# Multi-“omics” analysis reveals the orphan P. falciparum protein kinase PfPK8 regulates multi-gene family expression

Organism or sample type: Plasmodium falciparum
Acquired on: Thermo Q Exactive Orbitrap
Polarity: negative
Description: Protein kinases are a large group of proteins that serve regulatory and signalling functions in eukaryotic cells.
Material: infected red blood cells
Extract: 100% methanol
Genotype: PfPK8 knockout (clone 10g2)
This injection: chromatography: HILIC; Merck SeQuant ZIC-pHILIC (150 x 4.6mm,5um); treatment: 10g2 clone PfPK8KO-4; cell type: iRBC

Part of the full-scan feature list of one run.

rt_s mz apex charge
1026 393.109 1.3e5 1
1026 404.044 7.0e4 -
1027 112.994 1.5e5 -
1028 305.069 4.1e5 2
1028 807.089 1.1e5 1
1028 112.975 8.1e4 -
1028 649.099 7.3e4 -
1028 753.079 7.1e4 -
1029 633.126 3.7e5 1
1029 731.097 3.0e5 1
1029 776.469 2.2e5 -
1029 829.071 1.4e5 1
1031 166.975 3.6e5 1
1031 264.942 2.3e5 -
1031 88.988 2.1e5 -
1031 747.070 7.7e4 1
1031 655.107 5.6e4 -
1034 588.075 9.6e4 -
1036 541.324 6.1e4 1
1038 88.988 2.8e5 -
1038 112.977 1.6e5 -
1039 275.018 6.9e4 -
1039 341.039 4.9e4 -
1042 173.009 4.1e5 1
1042 88.988 2.9e5 -
1042 129.019 1.2e5 -
1042 314.896 7.3e4 -
1042 186.965 6.2e4 -
1043 238.901 5.4e4 -
1044 216.919 3.0e5 -
1045 482.961 1.7e5 -
1045 232.893 5.3e4 -
1046 112.977 1.4e5 -
1047 112.993 1.4e5 -
1047 96.951 4.7e4 -
1049 138.971 2.0e5 -
1049 180.943 5.9e4 -
1050 352.832 7.1e4 -
1050 456.808 5.6e4 -
1051 232.883 2.8e5 -
1051 290.968 2.7e5 -
1051 314.877 2.7e5 -
1051 336.857 2.0e5 -
1051 388.935 1.6e5 -
1051 195.926 1.4e5 -
1051 112.978 1.0e5 -
1051 238.890 9.1e4 -
1051 176.917 7.7e4 -
1051 412.843 7.6e4 -
1051 98.964 5.5e4 -
1052 98.956 3.3e5 -
1052 196.932 1.7e5 -
1052 218.905 1.6e5 -
1052 136.940 1.4e5 -
1052 96.953 1.1e5 -
1052 434.825 6.5e4 -
1052 330.843 5.6e4 -
1052 314.863 5.3e4 -
1052 97.959 5.1e4 -
1052 136.953 5.0e4 -
1052 450.799 4.7e4 -
1053 194.908 1.3e5 -
1053 174.937 9.3e4 -
1054 112.978 1.5e5 -
1054 330.851 6.7e4 -
1055 134.916 1.1e5 -
1055 152.918 8.4e4 -
1055 308.046 7.3e4 -
1055 98.967 7.0e4 -
1055 132.868 5.9e4 -
1055 442.017 5.7e4 -
1056 109.004 3.2e5 -
1057 154.966 9.0e4 -
1057 112.975 8.6e4 -
1057 112.997 5.0e4 -
1058 118.942 4.6e5 -
1058 158.935 1.1e5 -
1058 288.987 2.6e5 -
1059 345.214 2.0e5 1
1059 310.968 9.0e4 1
1059 191.034 8.2e4 -
1060 191.001 8.4e4 -
1060 212.989 5.0e4 -
1061 112.993 1.7e5 -
1061 164.072 5.3e4 -
1063 111.009 1.5e5 -
1063 474.011 9.1e4 1
1063 452.029 7.5e4 -
1063 213.001 7.3e4 -
1063 376.044 1.0e5 -
1063 87.008 6.3e4 -
1063 230.999 5.0e4 -
1066 112.997 6.4e4 -
1069 317.147 9.0e4 -
1069 702.039 6.6e4 -
1069 724.023 4.9e4 -
1070 203.104 2.0e5 1
1071 474.195 5.7e4 1
1071 626.051 5.4e4 -
1074 402.046 7.2e4 -
